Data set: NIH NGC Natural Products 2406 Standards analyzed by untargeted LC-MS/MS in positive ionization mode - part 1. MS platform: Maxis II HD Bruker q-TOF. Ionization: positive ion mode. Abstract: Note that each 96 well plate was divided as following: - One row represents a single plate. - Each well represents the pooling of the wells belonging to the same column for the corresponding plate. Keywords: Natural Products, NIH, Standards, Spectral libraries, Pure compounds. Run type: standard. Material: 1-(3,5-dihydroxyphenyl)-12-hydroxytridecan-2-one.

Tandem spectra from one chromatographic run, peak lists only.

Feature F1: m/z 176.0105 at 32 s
[
[146.009,12]
[125.011,13]
[116.006,29]
[107.001,5]
[105.025,5]
[104.015,23]
[96.006,8]
[95.010,100]
[86.995,14]
[77.000,5]
]

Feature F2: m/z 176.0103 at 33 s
[
[146.010,11]
[125.010,7]
[116.006,30]
[104.016,37]
[95.010,100]
[87.997,7]
[86.995,6]
[86.005,18]
[77.998,9]
[76.999,5]
]

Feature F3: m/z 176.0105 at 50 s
[
[146.008,10]
[125.012,17]
[120.007,8]
[116.007,28]
[96.001,24]
[95.010,100]
[86.996,14]
[86.004,47]
[79.021,9]
[76.996,16]
]

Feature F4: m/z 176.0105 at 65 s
[
[146.003,13]
[125.010,15]
[116.005,14]
[107.001,10]
[104.013,24]
[95.994,6]
[95.009,100]
[86.003,35]
[77.989,5]
[74.984,6]
]

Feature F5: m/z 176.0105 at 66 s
[
[146.008,21]
[116.006,34]
[113.020,6]
[107.986,6]
[104.015,45]
[96.002,20]
[95.010,100]
[86.995,6]
[86.005,61]
[69.982,7]
]

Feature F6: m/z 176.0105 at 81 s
[
[146.005,9]
[125.009,25]
[116.006,24]
[104.014,29]
[96.008,12]
[95.991,9]
[95.008,100]
[86.994,12]
[86.004,42]
[77.989,16]
]

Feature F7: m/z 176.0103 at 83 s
[
[146.005,19]
[118.993,11]
[116.999,12]
[116.006,35]
[104.013,44]
[103.995,15]
[95.009,100]
[86.996,25]
[86.004,49]
[76.999,13]
]

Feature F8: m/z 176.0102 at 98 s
[
[146.007,9]
[125.011,10]
[116.007,25]
[104.012,23]
[100.984,5]
[95.996,9]
[95.010,100]
[86.994,12]
[86.005,34]
[76.999,8]
]

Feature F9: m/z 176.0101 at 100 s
[
[117.005,8]
[116.006,35]
[108.996,6]
[107.000,10]
[104.013,29]
[99.005,6]
[95.065,6]
[95.010,100]
[86.994,22]
[86.004,88]
]

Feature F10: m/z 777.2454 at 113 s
[
[777.243,17]
[613.168,17]
[426.108,16]
[408.098,80]
[364.068,74]
[346.058,16]
[280.048,100]
[262.037,53]
[244.025,20]
[206.081,18]
]

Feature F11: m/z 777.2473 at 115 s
[
[777.239,23]
[613.173,18]
[449.100,13]
[408.097,77]
[364.069,65]
[346.060,17]
[280.048,100]
[262.036,47]
[244.028,16]
[236.059,15]
]

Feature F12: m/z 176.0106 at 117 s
[
[146.006,20]
[125.012,13]
[116.005,10]
[106.999,23]
[104.014,40]
[96.011,9]
[95.009,100]
[94.984,14]
[86.005,54]
[76.999,17]
]

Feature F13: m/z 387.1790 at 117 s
[
[207.083,8]
[206.080,100]
[189.073,4]
[188.070,70]
[160.075,24]
[142.065,8]
[132.080,18]
[118.064,11]
[106.065,19]
]

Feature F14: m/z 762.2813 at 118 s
[
[394.133,5]
[393.133,17]
[392.131,100]
[392.083,6]
[234.077,9]
[228.061,40]
[216.063,5]
[206.080,10]
[188.070,18]
[187.058,20]
]

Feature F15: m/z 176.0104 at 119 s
[
[146.012,12]
[125.011,14]
[120.963,5]
[116.006,9]
[104.015,33]
[95.009,100]
[86.994,8]
[86.003,38]
[77.986,7]
[76.998,7]
]

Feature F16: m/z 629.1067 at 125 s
[
[551.090,44]
[479.068,52]
[449.059,57]
[431.058,55]
[419.066,29]
[407.063,100]
[389.060,24]
[365.058,25]
[359.044,32]
[353.031,24]
]

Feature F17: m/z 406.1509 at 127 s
[
[406.150,39]
[260.091,7]
[243.080,12]
[242.079,100]
[220.097,8]
[189.077,10]
[188.071,23]
[187.057,11]
[160.079,16]
[142.065,7]
]

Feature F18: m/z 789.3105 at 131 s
[
[651.100,22]
[471.062,12]
[406.143,100]
[393.048,26]
[315.017,11]
[273.028,12]
[255.021,11]
[242.077,50]
[188.068,21]
[163.039,12]
]

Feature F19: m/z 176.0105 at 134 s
[
[116.994,5]
[116.006,27]
[104.998,5]
[104.014,23]
[95.995,9]
[95.010,100]
[86.993,8]
[86.005,40]
[78.996,6]
[76.999,5]
]

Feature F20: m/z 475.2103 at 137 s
[
[293.125,22]
[287.052,15]
[259.039,12]
[207.028,18]
[194.106,12]
[189.072,15]
[188.069,100]
[142.065,9]
[132.084,13]
[118.067,21]
]

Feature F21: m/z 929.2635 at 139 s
[
[833.224,31]
[815.210,22]
[671.172,80]
[654.164,33]
[653.164,91]
[521.123,21]
[510.126,34]
[509.121,100]
[491.111,77]
[239.069,24]
]

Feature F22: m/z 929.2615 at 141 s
[
[833.235,35]
[815.222,16]
[671.177,54]
[654.170,26]
[653.170,55]
[510.124,39]
[509.124,100]
[503.118,16]
[491.110,94]
[239.070,24]
]

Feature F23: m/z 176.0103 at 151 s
[
[146.004,19]
[125.011,11]
[116.005,72]
[104.014,52]
[96.004,26]
[95.009,100]
[87.998,12]
[86.993,13]
[86.004,65]
[76.998,26]
]

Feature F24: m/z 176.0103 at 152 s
[
[146.006,7]
[116.005,29]
[107.003,8]
[104.013,21]
[96.006,13]
[95.008,100]
[86.993,14]
[86.003,23]
[79.020,8]
[77.002,14]
]

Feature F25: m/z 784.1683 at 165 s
[
[743.120,59]
[726.118,36]
[725.112,59]
[707.096,38]
[601.103,38]
[583.100,43]
[525.115,53]
[508.114,47]
[507.107,100]
[489.098,86]
]

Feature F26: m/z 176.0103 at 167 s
[
[138.008,8]
[125.010,10]
[116.004,38]
[107.001,8]
[104.014,23]
[95.009,100]
[86.994,7]
[86.003,35]
[77.987,10]
[76.998,15]
]

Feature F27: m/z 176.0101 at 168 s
[
[125.008,7]
[116.004,14]
[104.012,34]
[99.005,6]
[97.006,6]
[95.999,20]
[95.009,100]
[87.998,8]
[86.998,14]
[86.004,60]
]

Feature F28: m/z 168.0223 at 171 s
[
[138.989,32]
[138.018,20]
[122.997,23]
[109.010,45]
[108.018,52]
[102.971,22]
[101.998,64]
[101.003,23]
[100.001,100]
[92.993,22]
]

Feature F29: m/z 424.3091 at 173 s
[
[424.306,15]
[319.228,42]
[293.213,100]
[179.107,29]
[177.094,13]
[164.080,13]
[163.077,23]
[151.077,21]
[149.061,31]
[137.060,75]
]

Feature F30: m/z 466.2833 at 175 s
[
[466.283,45]
[319.155,23]
[218.091,15]
[217.087,100]
[189.091,20]
[174.069,12]
[172.134,70]
[158.073,16]
[151.075,25]
[88.076,20]
]
